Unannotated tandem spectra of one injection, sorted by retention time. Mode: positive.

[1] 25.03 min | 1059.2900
strong (>30%): 1042.0790 506.0778 505.0573 432.0602 431.0241 358.0470 357.0415 356.0312 355.0449 283.0373

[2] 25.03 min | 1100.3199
strong (>30%): 1074.8826 1073.6066 1039.8773 1025.4705
medium (5-30%): 1082.0323 1055.5468 1042.4679 1041.7372 1040.7828 755.6213

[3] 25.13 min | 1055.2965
strong (>30%): 1039.1071 503.1479 430.1367 429.1749 357.1184 356.0986 355.0464 281.0028
medium (5-30%): 505.0976 431.1235

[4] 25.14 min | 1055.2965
strong (>30%): 504.1995 503.1367 429.0724 356.0517 355.0679 281.0338
medium (5-30%): 1038.4319 430.0787 341.0227 282.0002

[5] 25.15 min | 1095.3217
strong (>30%): 1079.9417 868.5351
medium (5-30%): 1039.6101 1029.4857

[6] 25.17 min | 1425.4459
strong (>30%): 1335.3204 429.0518 355.1870
medium (5-30%): 1409.3088 1338.1412 505.0807 504.2415 431.1816 430.0849 356.1396

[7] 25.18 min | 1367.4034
strong (>30%): 519.2572 503.2726 446.1650 445.1721 431.1300 429.2380 371.0952 356.1857 355.0928 341.0920

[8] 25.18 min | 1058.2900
strong (>30%): 505.1746 431.1365 430.1087 357.0160 356.0865 355.1013 283.0285 280.9989
medium (5-30%): 1040.7776 506.1816

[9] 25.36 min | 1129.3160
strong (>30%): 359.0292 356.0695 355.0701 341.0179 299.0609 285.0100 281.0515 225.0426 221.0844 149.0447

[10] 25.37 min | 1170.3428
strong (>30%): 1153.9882 1125.3894 1115.9185 1113.2078
medium (5-30%): 1122.5199 1114.5209 1112.2196 1017.7186 831.8043 618.6545

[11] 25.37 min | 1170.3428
strong (>30%): 1152.1923 1129.0784 1113.9435 1112.6920 1087.7456 1052.1097 822.7163 806.2526 449.3142
medium (5-30%): 1134.9438

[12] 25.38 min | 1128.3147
strong (>30%): 415.0359 359.0293 355.0694 341.0180 299.0618 285.0098 281.0509 225.0425 221.0843 149.0448

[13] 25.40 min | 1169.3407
strong (>30%): 1159.9839 1157.6056 1150.6494 1124.6061 1079.2234
medium (5-30%): 1151.9069 1137.8971 1131.7051

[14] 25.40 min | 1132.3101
strong (>30%): 1115.0753 432.0743 431.0570 430.0965 429.0785 358.0359 357.0562 356.0367 355.0604
medium (5-30%): 505.1631

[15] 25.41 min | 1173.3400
strong (>30%): 1157.7345 1156.4076 1128.6396 1118.3175 1113.1294 1085.0645 951.1982 319.3678

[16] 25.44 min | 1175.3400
strong (>30%): 1160.6399 1140.4133 1125.6293 1122.1373 1121.3300 1117.3187 1013.0101 953.0611 523.6086 281.1580

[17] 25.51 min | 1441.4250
strong (>30%): 445.1937 428.9711 371.0667 355.0155 341.0643
medium (5-30%): 447.0692 372.1172 356.0063 342.9687 325.0632

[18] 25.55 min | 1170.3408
strong (>30%): 1152.6329 1132.6757 1114.9381 1102.6991 1101.9698 993.2843 931.6242
medium (5-30%): 1164.8236 1129.9524 973.8004

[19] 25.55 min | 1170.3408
strong (>30%): 1144.8413 1085.6853 1054.2931 503.1172
medium (5-30%): 1138.4686 1134.7113 1133.9315 1114.7588 1113.8657 1057.4247

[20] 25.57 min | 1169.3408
strong (>30%): 1113.9731 763.0433
medium (5-30%): 1151.9425 1151.1433 1137.1854 1132.5708 1099.1317 1012.6119 959.6935 655.7356

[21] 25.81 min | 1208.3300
strong (>30%): 1191.1501 433.0662 432.0830 431.0765 430.1012 429.0887 357.0931 356.0300 283.0973 282.0064

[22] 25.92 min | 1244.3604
strong (>30%): 1228.1075 1227.2191
medium (5-30%): 1234.5012 1211.9401 1196.6080 1185.3403 1031.3928 729.5194 722.3340 626.6616

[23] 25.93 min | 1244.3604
strong (>30%): 1226.9594 1225.9385 1214.0000
medium (5-30%): 1240.4990 1223.8573 1207.8168 1197.7548 1189.9448 1188.5692 1114.4658

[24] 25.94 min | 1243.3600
strong (>30%): 1225.9872 1225.0876
medium (5-30%): 1226.6702 1214.6973 1213.1735 1205.1477 1183.1744 1157.9171 1111.9919 1111.0137

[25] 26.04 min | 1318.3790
strong (>30%): 1303.2957 1301.2662 1283.1565 1274.1486 1268.0634 1234.1736 1209.1244 1145.6816 1114.0513 901.4381

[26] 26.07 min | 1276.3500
strong (>30%): 415.0361 359.0284 355.0695 341.0178 299.0613 281.0508 225.0428 221.0841 149.0447
medium (5-30%): 429.0885

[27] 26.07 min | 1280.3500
strong (>30%): 1263.2952 505.1382 504.1718 503.2132 431.0682 430.1095 429.1111 357.1736 356.1071 355.0896

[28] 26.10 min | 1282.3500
strong (>30%): 1265.1003 506.0472 432.0558 431.1730 430.1569 429.1592 358.1123 357.0723 356.0807 355.1137

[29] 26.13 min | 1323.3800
strong (>30%): 1307.3752 1305.1353 1295.6177 1290.0359 1284.9999 1269.8591 1264.0472 1263.0306 1069.9956 1065.8501

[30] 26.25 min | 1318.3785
strong (>30%): 1310.8473 1304.0873 1301.1453 1283.2136 1270.9012 1264.6431 1259.9171 1203.5031 1202.1875 1187.2570

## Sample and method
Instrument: LTQ Velos ETD
Study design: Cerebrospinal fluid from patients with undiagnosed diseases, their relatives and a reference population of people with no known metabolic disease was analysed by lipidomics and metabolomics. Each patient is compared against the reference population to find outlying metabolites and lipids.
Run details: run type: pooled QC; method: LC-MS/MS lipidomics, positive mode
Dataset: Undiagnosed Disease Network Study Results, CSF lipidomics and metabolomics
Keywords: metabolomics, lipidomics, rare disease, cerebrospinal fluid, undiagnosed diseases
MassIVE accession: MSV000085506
